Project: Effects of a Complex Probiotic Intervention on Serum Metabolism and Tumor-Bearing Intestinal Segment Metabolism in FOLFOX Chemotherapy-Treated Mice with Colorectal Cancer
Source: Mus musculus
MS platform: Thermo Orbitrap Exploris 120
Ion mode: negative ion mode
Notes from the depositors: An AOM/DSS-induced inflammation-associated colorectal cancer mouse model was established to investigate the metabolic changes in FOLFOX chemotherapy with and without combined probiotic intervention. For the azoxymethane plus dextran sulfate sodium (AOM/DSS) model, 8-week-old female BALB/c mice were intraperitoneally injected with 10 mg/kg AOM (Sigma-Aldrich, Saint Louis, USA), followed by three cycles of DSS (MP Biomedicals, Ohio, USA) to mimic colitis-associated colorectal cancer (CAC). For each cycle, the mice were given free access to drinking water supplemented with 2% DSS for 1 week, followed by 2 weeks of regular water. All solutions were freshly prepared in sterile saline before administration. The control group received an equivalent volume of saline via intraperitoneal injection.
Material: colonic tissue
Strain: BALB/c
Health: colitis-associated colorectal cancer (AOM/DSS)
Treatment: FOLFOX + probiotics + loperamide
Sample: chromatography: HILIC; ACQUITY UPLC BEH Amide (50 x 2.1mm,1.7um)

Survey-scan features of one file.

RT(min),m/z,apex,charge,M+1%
1.05,118.969,2.1e5,-,-
1.05,211.108,2.0e5,-,-
1.05,132.946,1.9e5,-,-
1.05,871.580,1.8e5,-,-
1.05,317.017,1.4e5,-,-
1.06,134.047,9.5e5,-,-
1.06,135.920,7.9e5,-,-
1.06,311.222,6.3e5,1,20
1.06,121.943,6.2e5,-,-
1.06,238.048,6.2e5,-,-
1.06,303.137,4.3e5,-,-
1.06,321.094,4.1e5,-,-
1.06,340.079,3.9e5,-,-
1.06,171.888,2.7e5,-,-
1.06,357.996,2.1e5,-,-
1.06,96.969,2.0e5,-,-
1.06,240.045,2.0e5,-,-
1.06,173.885,1.8e5,-,-
1.06,387.192,1.7e5,-,-
1.06,180.016,1.7e5,-,-
1.07,236.092,1.3e6,1,9
1.07,365.208,5.0e5,-,-
1.07,409.090,4.3e5,-,-
1.07,822.564,3.8e5,1,44
1.07,182.929,3.0e5,-,-
1.07,245.006,2.4e5,-,-
1.07,168.857,2.2e5,-,-
1.07,166.860,1.9e5,-,-
1.07,157.908,1.9e5,-,-
1.07,150.886,1.8e5,-,-
1.07,840.529,1.7e5,-,-
1.07,330.193,1.6e5,-,-
1.07,258.054,1.5e5,-,-
1.07,749.529,1.5e5,-,-
1.07,373.970,1.5e5,-,-
1.07,152.883,1.4e5,-,-
1.07,874.487,1.4e5,-,-
1.07,365.013,1.4e5,-,-
1.08,427.260,1.5e6,1,29
1.08,419.219,1.3e6,-,-
1.08,794.544,1.1e6,-,-
1.08,367.044,9.0e5,-,-
1.08,844.559,6.4e5,1,57
1.08,817.532,5.2e5,-,-
1.08,796.543,4.4e5,1,44
1.08,737.534,4.3e5,1,48
1.08,555.162,3.2e5,-,-
1.08,170.023,3.0e5,-,-
1.08,144.869,2.9e5,-,-
1.08,766.512,2.6e5,-,-
1.08,155.910,2.1e5,-,-
1.08,303.081,1.7e5,-,-
1.08,342.076,1.5e5,-,-
1.08,780.565,1.5e5,-,-
1.10,369.060,5.4e5,-,-
1.10,768.528,2.7e5,1,51
1.10,842.543,2.6e5,-,-
1.10,465.098,1.6e5,-,-
1.11,111.019,1.1e6,-,-
1.11,200.056,9.9e5,-,-
1.11,281.014,4.8e5,-,-
1.11,281.018,3.6e5,-,-
1.11,328.077,2.8e5,-,-
1.11,244.058,2.5e5,-,-
1.12,110.024,3.2e5,-,-
1.12,872.673,2.9e5,-,-
1.12,462.987,2.4e5,-,-
1.12,153.868,1.7e5,-,-
1.12,834.009,1.7e5,-,-
1.12,785.999,1.6e5,-,-
1.12,355.983,1.5e5,-,-
1.12,327.484,1.4e5,-,-
1.13,1050.014,5.0e5,1,84
1.13,193.978,4.9e5,-,-
1.13,836.672,4.6e5,3,100
1.13,942.012,3.2e5,2,58
1.13,1048.019,2.8e5,-,-
1.13,801.337,2.7e5,-,-
1.13,697.328,2.6e5,-,-
1.13,978.013,2.2e5,-,-
1.13,640.996,2.2e5,-,-
1.13,329.482,2.2e5,-,-
1.13,1014.016,2.2e5,-,-
1.13,97.965,2.0e5,-,-
1.13,927.672,1.9e5,-,-
1.13,875.335,1.9e5,-,-
1.13,926.342,1.9e5,-,-
1.13,463.986,1.8e5,-,-
1.13,517.988,1.8e5,-,-
1.13,697.993,1.8e5,-,-
1.13,328.482,1.8e5,-,-
1.13,692.667,1.7e5,-,-
1.13,782.339,1.6e5,-,-
1.13,1052.345,1.6e5,-,-
1.13,676.331,1.6e5,-,-
1.13,996.014,1.5e5,1,100
1.13,460.990,1.5e5,-,-
1.14,70.946,7.2e5,-,-
1.14,1052.012,6.7e5,1,58
1.14,694.664,5.9e5,-,-
1.14,195.975,5.8e5,-,-
1.14,946.006,5.4e5,-,-
1.14,72.943,5.0e5,-,-
1.14,696.662,4.9e5,-,-
1.14,944.010,4.8e5,-,-
1.14,840.000,4.6e5,-,-
1.14,695.996,4.1e5,-,-
1.14,980.676,4.1e5,1,27
1.14,693.999,3.6e5,-,-
1.14,979.345,3.6e5,-,-
1.14,874.004,3.4e5,-,-
1.14,1049.017,3.3e5,-,-
1.14,693.333,3.2e5,-,-
1.14,980.011,3.1e5,1,44
1.14,783.002,3.0e5,1,66
1.14,873.339,2.7e5,-,-
1.14,835.007,2.7e5,3,138
1.14,498.323,2.5e5,-,-
1.14,784.334,2.3e5,-,-
1.14,676.997,2.3e5,-,-
1.14,874.671,2.3e5,-,-
1.14,642.326,2.2e5,-,-
1.14,356.981,2.2e5,-,-
1.14,767.333,2.1e5,-,-
1.14,925.677,2.1e5,-,-
1.14,948.003,2.0e5,-,-
1.14,498.988,2.0e5,-,-
1.14,730.000,1.9e5,-,-
1.14,623.993,1.9e5,-,-
1.14,944.676,1.9e5,-,-
1.14,1035.015,1.9e5,-,-
1.14,301.981,1.9e5,-,-
1.14,499.654,1.7e5,-,-
1.14,515.989,1.7e5,-,-
1.14,354.984,1.7e5,-,-
1.14,871.341,1.7e5,-,-
1.14,330.479,1.6e5,-,-
1.14,123.949,1.6e5,-,-
1.14,624.991,1.6e5,-,-
1.14,1103.022,1.5e5,-,-
1.14,464.985,1.5e5,-,-
1.14,766.667,1.4e5,-,-
1.14,945.342,1.4e5,-,-
1.14,918.506,1.4e5,-,-
1.14,621.996,1.4e5,-,-
1.15,836.006,7.6e5,1,60
1.15,140.975,7.1e5,-,-
1.15,838.669,4.5e5,3,103
1.15,695.330,4.4e5,-,-
1.15,197.972,3.4e5,-,-
1.15,840.666,2.6e5,-,-
1.15,89.969,2.6e5,-,-
1.15,1049.351,2.6e5,-,-
1.15,144.969,2.4e5,-,-
1.15,839.502,2.2e5,-,-
1.15,872.009,2.1e5,-,-
1.15,785.667,1.8e5,-,-
1.15,659.995,1.7e5,-,-
1.15,942.679,1.6e5,3,182
1.15,870.676,1.5e5,-,-
1.16,87.972,3.4e5,-,-
1.16,1053.345,3.1e5,-,-
1.16,640.330,1.6e5,-,-
1.16,765.335,1.5e5,-,-
1.17,1051.348,3.9e5,-,-
1.17,944.509,3.2e5,2,114
1.17,947.006,2.6e5,-,-
1.17,836.505,2.4e5,-,-
1.17,1048.686,2.2e5,-,-
1.17,1034.347,1.6e5,-,-
1.17,1011.265,1.4e5,2,111
1.18,1014.683,2.2e5,-,-
1.18,1017.343,2.2e5,-,-
1.18,1032.352,1.5e5,-,-
1.18,943.761,1.5e5,-,-
1.18,1078.768,1.5e5,-,-
1.20,420.222,3.2e5,-,-
1.20,152.035,2.6e5,-,-
1.20,1079.516,1.6e5,-,-
1.21,410.085,1.6e6,1,17
1.21,279.011,7.3e5,-,-
1.21,379.099,3.3e5,-,-
1.21,266.921,3.3e5,-,-
1.21,387.193,2.4e5,-,-
1.21,342.076,1.7e5,-,-
1.21,182.003,1.7e5,-,-
1.21,1020.269,1.5e5,-,-
1.22,205.028,8.0e5,-,-
1.22,329.232,7.6e5,1,21
1.22,225.993,4.8e5,-,-
1.22,340.079,4.7e5,-,-
1.22,365.209,4.4e5,-,-
1.22,240.019,4.3e5,-,-
1.22,83.013,4.3e5,-,-
1.22,421.215,4.2e5,-,-
1.22,172.024,3.8e5,-,-
1.22,198.017,3.5e5,-,-
1.22,270.074,2.9e5,-,-
1.22,237.096,2.7e5,-,-
1.22,245.092,2.2e5,-,-
1.22,201.034,2.0e5,-,-
1.22,303.011,2.0e5,-,-
1.22,947.506,1.7e5,-,-
1.22,272.069,1.6e5,-,-
1.22,351.216,1.6e5,-,-
1.23,223.996,1.2e6,-,-
1.23,172.004,1.2e6,-,-
1.23,208.001,5.9e5,1,22
1.23,192.989,5.3e5,-,-
1.23,199.037,4.6e5,-,-
1.23,293.050,3.4e5,-,-
1.23,228.977,3.1e5,-,-
1.23,390.212,3.1e5,-,-
1.23,100.012,2.9e5,-,-
1.23,339.208,2.7e5,-,-
1.23,228.980,2.6e5,-,-
1.23,193.024,2.3e5,-,-
1.23,243.026,2.2e5,-,-
1.23,406.207,2.0e5,-,-
1.23,194.986,1.9e5,-,-
1.23,931.760,1.9e5,-,-
1.23,271.069,1.9e5,-,-
1.23,192.022,1.7e5,-,-
1.23,295.069,1.7e5,-,-
1.23,180.990,1.5e5,-,-
1.23,1012.016,1.4e5,-,-
1.23,266.042,1.4e5,-,-
1.24,92.025,1.6e6,-,-
1.24,353.232,9.3e5,-,-
1.24,391.205,4.5e5,-,-
1.24,174.001,4.2e5,-,-
1.24,277.013,3.8e5,-,-
1.24,329.151,3.3e5,-,-
1.24,315.208,2.4e5,-,-
1.24,370.230,2.3e5,-,-
1.24,164.035,2.0e5,-,-
1.24,172.994,1.9e5,-,-
1.24,124.987,1.8e5,-,-
1.24,363.208,1.8e5,-,-
1.24,229.063,1.6e5,-,-
1.24,197.021,1.5e5,-,-
1.24,977.349,1.5e5,-,-
1.24,1010.765,1.4e5,-,-
1.25,1016.012,3.2e5,-,-
1.25,943.510,3.0e5,-,-
1.25,1018.275,2.3e5,-,-
1.25,1048.685,2.0e5,-,-
1.25,783.669,2.0e5,-,-
1.25,786.333,1.7e5,-,-
1.25,1054.678,1.7e5,-,-
1.26,135.036,1.6e6,-,-
1.26,135.072,4.6e5,-,-
1.26,1015.347,4.0e5,-,-
1.26,837.505,3.6e5,1,80
1.26,1052.678,3.0e5,-,-
1.26,211.000,2.8e5,-,-
1.26,200.998,2.0e5,-,-
1.26,1079.016,1.7e5,-,-
1.26,236.104,1.6e5,-,-
1.26,112.012,1.5e5,-,-
1.27,261.007,2.6e5,-,-
1.27,983.340,1.9e5,-,-
1.27,215.032,1.9e5,-,-
1.27,784.336,1.8e5,-,-
1.27,309.086,1.4e5,-,-
1.28,211.108,3.9e5,-,-
1.28,248.092,2.5e5,-,-
1.28,1077.021,2.0e5,2,79
1.28,840.998,2.0e5,-,-
1.28,164.839,1.9e5,-,-
1.28,1033.681,1.6e5,-,-
1.29,167.016,5.1e5,-,-
1.29,317.224,3.3e5,-,-
1.29,223.976,3.3e5,-,-
1.29,946.506,3.0e5,-,-
1.29,1105.019,2.0e5,-,-
1.29,225.972,1.4e5,-,-
1.31,129.996,1.3e6,-,-
1.31,128.035,4.7e5,-,-
1.31,131.071,3.6e5,-,-
1.31,197.092,2.2e5,-,-
1.31,214.144,2.0e5,-,-
1.31,106.980,1.9e5,-,-
1.32,389.208,1.5e6,-,-
1.32,369.226,1.2e6,-,-
1.32,103.003,1.2e6,-,-
1.32,405.203,1.1e6,-,-
1.32,321.093,1.1e6,-,-
1.32,96.922,9.1e5,-,-
1.32,135.025,8.0e5,-,-
1.32,497.286,6.7e5,-,-
1.32,140.986,5.9e5,-,-
1.32,154.036,5.6e5,-,-
1.32,75.008,5.6e5,-,-
1.32,267.072,4.3e5,-,-
1.32,199.001,3.8e5,-,-
1.32,407.200,3.6e5,-,-
1.32,366.012,3.5e5,-,-
1.32,130.889,3.3e5,-,-
1.32,128.892,3.2e5,-,-
1.32,157.908,2.6e5,-,-
1.32,282.085,2.0e5,-,-
1.32,206.044,2.0e5,-,-
1.32,354.235,1.9e5,-,-
1.32,162.842,1.7e5,-,-
1.32,373.053,1.7e5,-,-
1.33,792.529,1.2e6,1,44
1.33,277.155,1.2e6,-,-
1.33,816.529,1.1e6,-,-
1.33,794.544,1.0e6,1,54
1.33,476.276,1.0e6,1,28
1.33,147.029,1.0e6,-,-
1.33,304.895,8.2e5,-,-
1.33,135.970,7.5e5,-,-
1.33,135.894,6.9e5,-,-
1.33,288.921,6.9e5,-,-
1.33,479.276,6.8e5,1,32
1.33,818.538,6.0e5,-,-
1.33,112.895,5.5e5,-,-
1.33,183.015,5.3e5,-,-
1.33,300.073,4.8e5,-,-
1.33,722.511,4.1e5,1,44
1.33,163.840,3.7e5,-,-
1.33,165.837,3.7e5,-,-
1.33,146.866,3.5e5,-,-
1.33,208.964,3.5e5,-,-
1.33,324.038,3.4e5,-,-
1.33,320.869,3.4e5,-,-
1.33,144.869,3.2e5,-,-
1.33,315.001,3.1e5,-,-
1.33,318.872,3.0e5,-,-
1.33,597.302,2.7e5,-,-
1.33,137.891,2.5e5,-,-
1.33,244.022,2.4e5,-,-
1.33,244.940,2.3e5,-,-
1.33,218.081,2.3e5,-,-
1.33,840.529,2.1e5,-,-
1.33,226.026,1.9e5,-,-
1.33,238.009,1.9e5,-,-
1.33,297.073,1.8e5,-,-
1.33,138.970,1.6e5,-,-
1.33,225.996,1.5e5,-,-
1.33,738.505,1.5e5,-,-
1.34,286.924,8.1e5,-,-
1.34,302.898,7.6e5,-,-
1.34,820.559,7.5e5,1,75
1.34,844.559,6.8e5,1,61
1.34,266.921,5.0e5,-,-
1.34,413.056,4.6e5,-,-
1.34,268.918,3.7e5,-,-
1.34,132.900,3.0e5,-,-
1.34,306.892,3.0e5,-,-
1.34,367.044,3.0e5,-,-
1.34,250.947,2.8e5,-,-
1.34,96.969,2.7e5,-,-
1.34,256.019,2.6e5,-,-
1.34,98.019,2.5e5,-,-
1.34,276.028,2.5e5,-,-
1.34,152.883,2.5e5,-,-
1.34,168.857,2.4e5,-,-
1.34,634.930,1.9e5,-,-
1.34,632.932,1.8e5,-,-
1.34,482.917,1.6e5,-,-
1.34,331.914,1.4e5,-,-
1.34,764.520,1.4e5,-,-
1.34,240.063,1.4e5,-,-
1.35,238.084,4.2e5,-,-
1.35,746.510,3.0e5,1,59
1.35,290.918,2.8e5,-,-
1.35,150.886,2.5e5,-,-
1.35,248.034,2.4e5,-,-
1.35,284.892,2.4e5,-,-
1.35,99.021,1.9e5,-,-
1.35,220.008,1.8e5,-,-
1.35,258.991,1.6e5,-,-
1.35,474.261,1.4e5,-,-
1.36,528.271,5.9e5,1,30
1.36,166.013,4.6e5,-,-
1.36,416.227,2.7e5,-,-
1.36,552.271,2.6e5,-,-
1.36,234.955,2.6e5,-,-
1.36,432.222,2.4e5,-,-
1.36,257.067,2.4e5,-,-
1.36,268.030,2.1e5,-,-
1.36,166.860,1.9e5,-,-
1.36,156.066,1.7e5,-,-
1.36,498.290,1.7e5,-,-
1.36,176.980,1.6e5,-,-
1.36,180.016,1.6e5,-,-
1.36,194.056,1.5e5,-,-
1.37,137.986,1.3e6,-,-
1.37,572.241,8.8e5,1,32
1.37,121.944,7.6e5,-,-
1.37,588.215,6.6e5,1,29
1.37,819.549,4.7e5,-,-
1.37,137.917,3.7e5,-,-
1.37,193.071,3.5e5,-,-
1.37,599.260,3.1e5,-,-
1.37,615.234,3.0e5,-,-
1.37,171.888,2.4e5,-,-
